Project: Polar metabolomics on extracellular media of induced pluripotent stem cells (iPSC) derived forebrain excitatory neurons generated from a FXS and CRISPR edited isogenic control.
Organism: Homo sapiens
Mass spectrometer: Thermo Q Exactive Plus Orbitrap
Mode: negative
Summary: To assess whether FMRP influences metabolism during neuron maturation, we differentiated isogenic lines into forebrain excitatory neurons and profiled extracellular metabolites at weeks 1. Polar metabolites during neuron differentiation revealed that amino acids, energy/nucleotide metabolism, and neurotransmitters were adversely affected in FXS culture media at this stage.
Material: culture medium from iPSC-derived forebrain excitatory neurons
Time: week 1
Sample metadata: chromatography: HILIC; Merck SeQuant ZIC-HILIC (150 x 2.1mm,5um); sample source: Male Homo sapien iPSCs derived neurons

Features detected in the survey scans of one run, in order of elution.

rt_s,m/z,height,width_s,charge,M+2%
160,609.175,6.4e4,65,1,-
160,151.039,5.2e4,11,-,-
160,88.577,5.2e4,32,-,-
160,257.079,3.9e4,39,-,-
161,117.020,2.1e5,11,-,-
161,227.105,1.3e5,32,-,-
161,123.030,1.0e5,32,-,-
161,192.077,8.0e4,9,-,-
161,401.095,7.5e4,42,-,-
161,215.057,7.1e4,14,-,-
161,186.067,6.7e4,11,-,-
161,199.098,6.6e4,13,-,-
161,119.048,6.6e4,13,-,-
161,93.027,5.6e4,13,-,-
161,121.003,5.3e4,7,-,-
161,188.082,5.1e4,7,-,-
161,216.052,5.0e4,7,-,-
161,103.029,4.6e4,6,-,-
161,162.041,4.5e4,9,-,-
161,398.339,4.3e4,11,-,-
161,517.173,4.3e4,10,-,-
161,256.095,4.2e4,13,-,-
161,175.098,4.2e4,7,-,-
161,245.079,4.1e4,9,-,-
161,270.100,3.6e4,6,-,-
161,205.109,3.6e4,6,-,-
161,235.083,3.2e4,4,-,-
161,233.104,3.0e4,10,-,-
162,256.120,3.6e4,27,-,-
163,371.060,1.6e5,16,-,-
163,142.948,1.3e5,11,-,-
163,181.051,6.1e4,14,-,-
163,170.072,6.0e4,9,-,-
163,215.105,5.6e4,7,-,-
163,104.974,5.1e4,11,-,-
163,72.008,5.0e4,14,-,-
163,160.087,5.0e4,11,-,-
163,171.030,4.5e4,7,-,-
163,78.956,4.4e4,10,-,-
163,211.062,4.0e4,7,-,-
163,397.831,3.8e4,14,-,-
164,140.951,2.0e5,16,-,-
164,252.100,1.1e5,43,1,-
164,214.109,8.7e4,13,-,-
164,819.165,7.9e4,50,-,-
164,219.088,7.0e4,19,-,-
164,238.085,6.7e4,32,-,-
164,176.065,6.6e4,11,-,-
164,149.071,5.7e4,27,-,-
164,208.062,5.5e4,16,-,-
164,147.075,5.4e4,9,-,-
164,214.092,5.4e4,9,-,-
164,125.071,5.3e4,37,-,-
164,84.044,5.0e4,14,-,-
164,88.039,4.9e4,11,-,-
164,256.084,3.9e4,36,-,-
164,142.050,3.5e4,11,-,-
164,398.346,3.3e4,7,-,-
164,250.094,3.2e4,4,-,-
166,91.021,1.8e5,27,-,-
166,174.030,5.0e4,11,-,-
166,76.987,5.0e4,13,-,-
166,180.041,5.0e4,14,-,-
166,372.063,4.1e4,14,-,-
166,99.925,3.7e4,6,-,-
166,129.045,3.6e4,7,-,-
167,133.991,3.4e4,7,-,-
169,735.227,1.3e5,20,1,-
169,163.112,6.0e4,16,-,-
169,372.108,5.0e4,23,-,-
169,165.018,4.4e4,7,-,-
170,198.539,6.3e4,16,-,-
170,205.085,3.8e4,6,-,-
170,130.929,3.6e4,7,-,-
172,336.132,1.6e5,19,1,-
172,129.018,1.1e5,34,-,-
172,71.012,5.2e4,23,-,-
172,139.006,4.7e4,27,-,-
172,399.126,9.4e4,20,-,-
173,116.042,5.8e4,16,-,-
173,211.097,5.5e4,9,-,-
173,100.984,5.5e4,20,-,-
173,244.120,5.5e4,14,-,-
173,211.062,5.2e4,7,-,-
173,265.121,4.7e4,46,-,-
173,157.086,4.3e4,13,-,-
173,240.108,3.6e4,4,-,-
174,184.097,1.0e5,39,-,-
174,187.098,7.3e4,151,-,-
174,171.102,6.7e4,27,-,-
174,186.067,6.1e4,14,-,-
174,103.998,4.8e4,12,-,-
176,98.035,1.5e5,19,-,-
176,135.944,1.4e5,163,-,-
176,131.043,1.1e5,29,-,-
176,189.041,9.8e4,34,-,-
176,207.088,9.5e4,33,-,-
176,160.070,8.8e4,52,-,-
176,149.082,8.7e4,66,-,-
176,214.109,8.6e4,16,-,-
176,187.081,8.3e4,55,-,-
176,178.073,8.0e4,20,-,-
176,219.088,8.0e4,19,-,-
176,217.084,6.8e4,14,-,-
176,152.001,6.7e4,17,-,-
176,155.045,6.6e4,17,-,-
176,125.071,6.4e4,30,-,-
176,141.020,6.3e4,19,-,-
176,208.062,6.2e4,17,-,-
176,175.098,6.1e4,10,-,-
176,180.041,6.0e4,22,-,-
176,239.068,5.7e4,88,-,-
176,211.081,5.4e4,7,-,-
176,186.041,5.2e4,13,-,-
176,153.066,5.1e4,27,-,-
176,263.105,4.6e4,14,-,-
176,221.068,4.5e4,9,-,-
176,120.032,4.4e4,10,-,-
176,188.046,4.1e4,7,-,-
176,245.116,3.8e4,6,-,-
177,117.020,2.5e5,14,-,-
177,94.003,2.4e5,12,-,-
177,152.046,2.2e5,177,-,-
177,151.061,1.7e5,33,-,-
177,176.057,1.5e5,29,-,-
177,113.034,1.4e5,146,-,-
177,104.024,1.3e5,33,-,-
177,79.029,1.2e5,20,-,-
177,94.040,1.1e5,33,-,-
177,146.046,1.1e5,12,-,-
177,97.003,1.0e5,13,-,-
177,84.027,1.0e5,39,-,-
177,84.019,8.5e4,30,-,-
177,223.103,8.2e4,17,-,-
177,174.041,8.0e4,30,-,-
177,164.065,7.5e4,17,-,-
177,328.046,7.3e4,43,-,-
177,139.014,6.7e4,37,-,-
177,76.987,6.6e4,10,-,-
177,137.054,6.5e4,12,-,-
177,215.068,6.4e4,37,-,-
177,84.044,6.2e4,20,-,-
177,192.089,6.1e4,10,-,-
177,152.082,6.1e4,16,-,-
177,215.105,5.7e4,17,-,-
177,119.048,5.7e4,12,-,-
177,136.990,5.5e4,26,-,-
177,136.998,5.5e4,22,-,-
177,201.041,5.4e4,16,-,-
177,174.086,5.3e4,14,-,-
177,163.070,5.0e4,27,-,-
177,158.081,4.9e4,6,-,-
177,112.003,4.9e4,14,-,-
177,99.055,4.8e4,10,-,-
177,192.041,4.2e4,12,-,-
177,160.087,4.1e4,13,-,-
177,78.956,3.9e4,9,-,-
177,182.056,3.5e4,6,-,-
177,398.138,3.2e4,7,-,-
179,126.030,7.6e4,36,-,-
179,151.070,7.1e4,49,-,-
179,216.052,5.6e4,17,-,-
179,164.057,5.5e4,9,-,-
179,121.003,5.3e4,9,-,-
180,147.030,2.0e5,32,-,-
180,98.948,1.1e5,9,-,-
180,116.034,6.9e4,85,-,-
180,170.072,6.9e4,13,-,-
180,93.019,6.7e4,43,-,-
180,131.060,6.2e4,34,-,-
180,157.086,5.2e4,16,-,-
180,129.045,4.5e4,12,-,-
180,83.032,4.5e4,10,-,-
180,134.059,4.4e4,10,-,-
180,85.039,3.8e4,6,-,-
182,170.046,1.2e5,27,-,-
182,124.062,1.0e5,17,-,-
182,230.068,9.5e4,20,1,-
182,115.003,8.4e4,37,-,-
182,122.054,8.0e4,20,-,-
182,195.067,8.0e4,36,-,-
182,199.081,6.7e4,23,-,-
182,148.070,6.6e4,14,-,-
182,206.068,6.6e4,12,-,-
182,139.061,6.6e4,30,-,-
182,214.092,5.1e4,13,-,-
182,110.071,5.0e4,14,-,-
182,179.093,4.7e4,14,-,-
182,280.132,4.5e4,20,-,-
182,152.057,4.4e4,7,-,-
182,398.342,3.5e4,19,-,-
183,143.070,5.9e4,92,-,-
183,211.097,5.8e4,42,-,-
183,168.049,5.8e4,10,-,-
183,121.014,4.5e4,9,-,-
184,133.991,5.1e4,19,-,-
185,398.045,3.2e4,10,-,-
186,96.044,4.8e4,39,-,-
186,397.827,3.3e4,11,-,-
187,119.035,1.3e5,6,-,-
187,112.050,9.5e4,16,-,-
187,190.062,9.2e4,128,-,-
187,181.051,8.3e4,17,-,-
187,122.024,7.8e4,200,-,-
187,106.043,7.6e4,6,-,-
187,113.023,6.8e4,151,-,-
187,192.077,6.2e4,7,-,-
187,197.057,5.5e4,11,-,-
187,178.081,5.0e4,9,-,-
187,211.082,4.4e4,6,-,-
187,174.030,4.3e4,6,-,-
187,265.084,3.9e4,9,-,-
187,248.973,3.8e4,7,-,-
187,188.046,3.4e4,7,-,-
189,123.044,8.9e4,213,-,-
189,106.048,7.0e4,26,-,-
189,186.067,6.7e4,7,-,-
189,126.055,5.1e4,20,-,-
189,164.890,5.0e4,13,-,-
189,140.071,4.4e4,13,-,-
189,151.014,3.9e4,7,-,-
189,134.059,3.9e4,7,-,-
189,103.998,3.9e4,11,-,-
189,221.068,3.6e4,7,-,-
189,174.049,3.4e4,6,-,-
189,147.019,3.2e4,7,-,-
189,78.956,3.2e4,9,-,-
190,79.956,1.1e5,17,-,-
190,90.970,3.6e4,10,-,-
192,752.144,2.0e5,14,-,-
192,165.018,5.4e4,20,-,-
193,121.028,2.9e5,71,-,-
193,534.107,9.3e4,13,-,-
193,185.111,8.1e4,207,-,-
193,774.126,5.7e4,11,-,-
193,326.188,3.9e4,123,-,-
195,176.020,2.6e5,16,2,-
195,117.020,2.0e5,9,-,-
195,753.147,6.8e4,13,-,-
195,168.041,6.0e4,9,-,-
195,148.070,4.4e4,7,-,-
195,269.104,3.7e4,9,-,-
195,168.077,3.7e4,7,-,-
195,91.012,3.5e4,6,-,-
195,99.522,3.3e4,9,-,-
196,215.057,7.8e4,87,-,-
196,138.019,7.8e4,161,-,-
196,217.084,7.5e4,38,-,-
196,96.044,6.7e4,6,-,-
196,176.093,6.4e4,9,-,-
196,145.059,6.3e4,6,-,-
196,107.060,6.2e4,55,-,-
196,231.088,5.8e4,6,-,-
196,190.081,5.7e4,10,-,-
196,149.071,5.6e4,9,-,-
196,188.082,5.1e4,6,-,-
196,199.098,4.8e4,19,-,-
196,120.032,4.8e4,6,-,-
196,175.025,4.5e4,6,-,-
196,136.990,3.9e4,10,-,-
196,228.100,3.8e4,4,-,-
196,253.108,3.6e4,4,-,-
196,235.083,3.4e4,4,-,-
196,281.103,3.3e4,4,-,-
196,310.107,3.0e4,3,-,-
196,367.028,3.7e4,16,1,-
199,128.927,1.1e5,10,-,-
199,79.956,8.4e4,13,-,-
199,729.087,5.3e4,6,-,-
199,164.890,4.5e4,10,-,-
199,564.137,3.2e4,20,1,-
200,375.031,9.4e4,19,-,-
200,126.981,5.9e4,10,-,-
200,157.086,5.3e4,10,-,-
200,163.025,4.6e4,7,-,-
200,242.566,4.5e4,7,-,-
200,84.044,4.1e4,6,-,-
200,352.041,9.7e4,20,-,-
202,194.905,4.2e4,12,-,-
202,136.039,3.3e4,6,-,-
205,188.082,7.2e4,30,-,-
205,460.062,6.1e4,65,-,-
205,252.089,5.3e4,6,-,-
205,121.003,5.2e4,17,-,-
205,126.055,5.1e4,22,-,-
205,141.020,5.1e4,20,-,-
205,162.041,4.5e4,17,-,-
205,189.096,4.4e4,13,-,-
205,111.044,3.4e4,9,-,-
205,313.098,3.3e4,10,1,-
205,207.052,3.3e4,6,-,-
205,438.027,3.2e4,7,-,-
206,135.019,1.6e5,157,-,-
206,162.030,1.5e5,176,-,-
206,120.032,5.4e4,12,-,-
206,145.059,5.1e4,29,-,-
206,175.098,4.1e4,7,-,-
206,221.068,3.5e4,4,-,-
207,165.077,2.3e5,153,-,-
207,170.081,8.6e4,23,-,-
207,231.100,6.8e4,16,-,-
207,112.003,4.6e4,13,-,-
207,123.038,4.1e4,13,-,-
207,286.141,4.1e4,29,-,-
207,181.072,3.7e4,6,-,-
207,137.082,3.0e4,7,-,-
209,186.041,6.7e4,40,-,-
209,204.052,4.5e4,7,-,-
209,158.081,4.0e4,13,-,-
209,163.050,3.7e4,10,-,-
209,103.029,3.5e4,7,-,-
210,117.020,2.0e5,14,-,-
210,153.030,1.2e5,121,-,-
210,168.049,7.3e4,40,-,-
210,72.992,6.8e4,65,-,-
210,192.077,5.6e4,12,-,-
210,198.041,4.5e4,9,-,-
210,160.087,3.8e4,7,-,-
210,136.990,3.7e4,6,-,-
210,202.109,3.6e4,6,-,-
210,112.014,3.1e4,6,-,-
212,164.057,6.1e4,13,-,-
212,180.041,5.5e4,12,-,-
212,139.014,5.2e4,14,-,-
212,93.027,4.5e4,13,-,-
212,201.041,4.4e4,12,-,-
212,185.066,3.2e4,6,-,-
213,124.014,7.2e4,56,-,-
213,92.013,6.5e4,39,-,-
213,71.012,5.6e4,35,-,-
213,153.066,5.3e4,64,-,-
213,117.055,5.0e4,12,-,-
213,95.979,4.1e4,12,-,-
213,107.031,3.8e4,6,-,-
213,142.050,3.1e4,10,-,-
215,106.044,8.1e4,12,-,-
215,168.041,7.3e4,45,-,-
215,93.019,6.6e4,51,-,-
215,122.966,6.2e4,17,-,-
215,174.086,6.0e4,17,-,-
215,103.029,4.4e4,7,-,-
215,211.062,4.1e4,10,-,-
216,116.927,2.4e5,177,-,-
216,146.024,9.3e4,161,-,-
216,171.102,6.5e4,39,-,-
216,134.894,4.6e4,14,-,-
216,117.928,4.0e4,6,-,-
218,137.940,5.1e4,19,-,-
219,199.098,6.0e4,46,-,-
219,171.030,5.1e4,22,-,-
219,188.065,4.6e4,6,-,-
219,205.109,3.5e4,6,-,-
220,216.052,6.0e4,52,-,-
220,174.030,5.2e4,13,-,-
220,120.032,5.1e4,12,-,-
220,84.044,4.7e4,22,-,-
220,134.059,3.6e4,12,-,-
220,220.101,3.2e4,14,-,-
222,228.052,3.6e4,22,-,-
223,192.077,5.4e4,10,-,-
223,94.037,5.2e4,19,-,-
223,72.008,4.0e4,13,-,-
225,84.019,9.3e4,59,-,-
225,187.081,9.3e4,108,-,-
225,73.016,8.1e4,40,-,-
225,189.089,7.7e4,40,-,-
225,176.065,6.1e4,33,-,-
225,190.081,5.1e4,45,-,-
225,157.086,4.6e4,16,-,-
225,103.029,4.5e4,9,-,-
225,163.025,4.0e4,10,-,-
225,144.043,4.0e4,9,-,-
226,76.003,2.6e5,16,-,-
226,123.066,9.0e4,12,-,-
226,100.003,8.1e4,95,-,-
226,123.038,6.0e4,6,-,-
226,164.057,5.8e4,30,-,-
226,175.025,5.4e4,25,-,-
226,149.071,5.3e4,27,-,-
226,109.051,4.9e4,23,-,-
226,174.086,4.5e4,9,-,-
226,233.068,3.4e4,6,-,-
226,279.112,3.4e4,4,-,-
226,229.092,3.0e4,4,-,-
228,93.045,2.6e5,23,-,-
228,123.019,2.4e5,161,-,-
228,117.020,2.3e5,17,-,-
228,151.050,1.6e5,111,-,-
228,104.024,1.4e5,49,-,-
228,115.014,1.2e5,59,-,-
228,197.058,9.1e4,38,-,-
228,109.003,8.7e4,30,-,-
228,100.998,8.2e4,38,-,-
228,263.077,7.1e4,32,-,-
228,178.073,6.6e4,55,-,-
228,119.048,6.6e4,53,-,-
228,124.059,5.3e4,27,-,-
228,127.014,5.3e4,38,-,-
228,112.003,4.6e4,9,-,-
228,88.039,4.5e4,9,-,-
